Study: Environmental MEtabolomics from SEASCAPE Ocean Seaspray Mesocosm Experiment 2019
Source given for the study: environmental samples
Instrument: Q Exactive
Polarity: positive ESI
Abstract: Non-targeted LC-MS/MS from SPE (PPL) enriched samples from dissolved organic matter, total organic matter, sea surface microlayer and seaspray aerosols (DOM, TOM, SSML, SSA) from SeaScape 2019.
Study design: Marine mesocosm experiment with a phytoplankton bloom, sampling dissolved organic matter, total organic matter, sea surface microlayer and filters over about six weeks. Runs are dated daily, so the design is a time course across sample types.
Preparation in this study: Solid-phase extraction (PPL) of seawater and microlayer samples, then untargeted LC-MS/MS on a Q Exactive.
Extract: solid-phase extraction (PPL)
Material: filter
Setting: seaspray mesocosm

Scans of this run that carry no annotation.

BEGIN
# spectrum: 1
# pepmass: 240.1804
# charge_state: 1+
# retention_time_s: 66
m/e;Intensity
194.044;9999
194.118;8633
103.039;8383
89.059;7144
207.988;5587
212.072;5367
151.144;4593
240.177;4488
217.041;4329
222.115;4299
END

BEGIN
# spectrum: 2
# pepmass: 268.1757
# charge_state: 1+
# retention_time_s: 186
m/e;Intensity
239.965;9999
117.054;908
250.179;815
251.929;589
66.053;552
156.897;532
51.076;504
152.015;463
198.908;452
55.047;404
END

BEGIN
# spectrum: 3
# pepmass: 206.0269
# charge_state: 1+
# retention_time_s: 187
m/e;Intensity
151.992;9999
164.107;5986
153.000;5942
206.027;4150
109.010;202
END

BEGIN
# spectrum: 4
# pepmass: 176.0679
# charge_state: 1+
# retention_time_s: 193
m/e;Intensity
176.066;9999
161.044;357
148.074;278
161.082;276
96.044;184
173.797;168
91.999;163
74.077;162
119.987;142
END

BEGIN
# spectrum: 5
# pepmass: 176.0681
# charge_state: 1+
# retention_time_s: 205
m/e;Intensity
176.070;9999
161.044;465
120.080;206
101.849;189
172.919;146
72.010;140
148.075;139
99.935;138
93.024;136
86.071;128
END

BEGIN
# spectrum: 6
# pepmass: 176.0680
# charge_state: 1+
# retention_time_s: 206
m/e;Intensity
176.069;9999
161.045;539
148.039;238
119.921;116
125.875;110
136.138;109
END

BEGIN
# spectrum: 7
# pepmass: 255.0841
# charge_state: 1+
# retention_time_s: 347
m/e;Intensity
255.083;9999
130.158;1387
219.101;892
230.801;610
216.949;596
177.090;574
151.200;547
141.820;501
234.185;498
END

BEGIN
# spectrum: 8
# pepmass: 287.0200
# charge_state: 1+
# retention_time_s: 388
m/e;Intensity
156.011;9999
108.044;3513
158.007;1344
132.014;393
215.126;351
68.049;334
110.060;257
92.049;220
287.018;210
END

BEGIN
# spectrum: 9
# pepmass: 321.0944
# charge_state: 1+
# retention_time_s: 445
m/e;Intensity
321.095;9999
205.084;801
303.161;720
161.096;684
247.132;643
123.943;589
69.031;584
91.938;554
53.971;520
END

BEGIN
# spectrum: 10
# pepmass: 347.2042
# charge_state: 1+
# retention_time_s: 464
m/e;Intensity
315.178;9999
347.205;4243
329.194;2829
END

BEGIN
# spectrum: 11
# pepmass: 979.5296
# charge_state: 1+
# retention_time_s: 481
m/e;Intensity
979.528;9999
423.309;361
837.783;352
770.388;325
208.780;324
300.812;322
150.908;300
78.906;290
692.803;287
67.881;282
END

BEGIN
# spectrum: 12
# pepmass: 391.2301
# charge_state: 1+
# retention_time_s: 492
m/e;Intensity
373.220;9999
391.230;4419
374.223;1637
END

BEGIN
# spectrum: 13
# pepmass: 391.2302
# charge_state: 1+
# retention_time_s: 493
m/e;Intensity
373.220;9999
391.230;4489
374.223;1673
END

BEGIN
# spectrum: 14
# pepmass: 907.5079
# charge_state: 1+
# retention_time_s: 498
m/e;Intensity
907.508;9999
377.139;149
326.750;142
244.846;136
103.938;133
282.839;132
140.057;130
304.336;129
738.434;129
775.578;127
END

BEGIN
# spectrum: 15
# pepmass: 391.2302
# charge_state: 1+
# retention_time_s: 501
m/e;Intensity
373.220;9999
391.230;4377
374.223;1660
END

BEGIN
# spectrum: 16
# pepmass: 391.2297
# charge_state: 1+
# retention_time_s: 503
m/e;Intensity
373.220;9999
391.230;4377
374.223;1597
END

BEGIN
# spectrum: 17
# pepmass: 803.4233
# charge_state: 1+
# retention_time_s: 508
m/e;Intensity
803.423;9999
745.416;2448
746.425;937
261.909;131
278.220;123
454.778;123
158.827;120
586.872;114
206.956;112
92.937;111
END

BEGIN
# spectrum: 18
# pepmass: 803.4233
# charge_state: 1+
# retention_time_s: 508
m/e;Intensity
803.424;9999
745.419;2129
746.427;837
301.128;168
618.816;156
345.149;146
76.957;113
313.336;113
334.197;108
266.313;106
END

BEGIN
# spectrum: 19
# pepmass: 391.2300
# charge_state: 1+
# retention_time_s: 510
m/e;Intensity
373.219;9999
391.230;4377
374.223;1247
END

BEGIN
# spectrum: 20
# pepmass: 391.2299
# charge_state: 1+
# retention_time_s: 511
m/e;Intensity
373.220;9999
391.230;4555
374.223;1135
END

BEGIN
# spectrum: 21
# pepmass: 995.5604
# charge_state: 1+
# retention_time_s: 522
m/e;Intensity
995.558;9999
530.185;218
359.434;185
138.854;177
142.846;164
862.368;155
818.526;148
216.891;146
67.894;146
76.059;141
END

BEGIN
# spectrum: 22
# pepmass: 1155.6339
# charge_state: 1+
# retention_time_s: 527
m/e;Intensity
1155.631;9999
217.748;457
644.111;441
348.890;437
114.137;392
528.755;390
247.931;373
75.095;369
454.268;364
472.920;361
END

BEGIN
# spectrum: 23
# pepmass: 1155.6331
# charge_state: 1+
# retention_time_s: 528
m/e;Intensity
1155.634;9999
822.472;546
182.837;518
1075.426;498
926.313;490
125.971;473
1060.323;467
730.123;460
958.531;457
128.942;443
END

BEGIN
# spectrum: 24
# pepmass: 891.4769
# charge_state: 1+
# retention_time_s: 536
m/e;Intensity
891.475;9999
833.470;2090
675.289;441
236.779;428
104.985;424
698.607;420
776.835;403
505.248;399
88.917;399
600.869;394
END

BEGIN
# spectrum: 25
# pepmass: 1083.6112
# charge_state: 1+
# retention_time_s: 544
m/e;Intensity
1083.611;9999
486.208;684
976.824;465
1004.546;463
846.691;463
1070.763;459
568.819;458
240.140;449
603.375;440
183.098;425
END

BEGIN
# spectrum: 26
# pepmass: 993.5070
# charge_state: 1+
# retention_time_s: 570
m/e;Intensity
993.506;9999
935.503;3596
936.507;1372
379.976;302
168.871;294
504.824;287
140.859;286
246.169;259
636.999;254
61.980;250
END

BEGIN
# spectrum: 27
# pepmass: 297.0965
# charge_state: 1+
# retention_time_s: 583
m/e;Intensity
122.071;9999
297.099;2798
151.074;1900
279.156;1654
149.022;1489
205.143;970
223.094;947
195.099;922
223.111;799
153.090;676
END

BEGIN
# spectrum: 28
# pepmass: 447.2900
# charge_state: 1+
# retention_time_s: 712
m/e;Intensity
447.292;9999
446.281;3669
END

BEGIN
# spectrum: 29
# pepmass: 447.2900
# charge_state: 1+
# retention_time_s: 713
m/e;Intensity
447.292;9999
446.280;3176
END

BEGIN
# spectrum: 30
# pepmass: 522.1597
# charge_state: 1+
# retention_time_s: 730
m/e;Intensity
490.306;9999
149.023;5015
504.322;4326
193.049;1943
341.064;1784
295.081;1555
385.093;1115
471.018;984
513.174;682
142.916;673
END
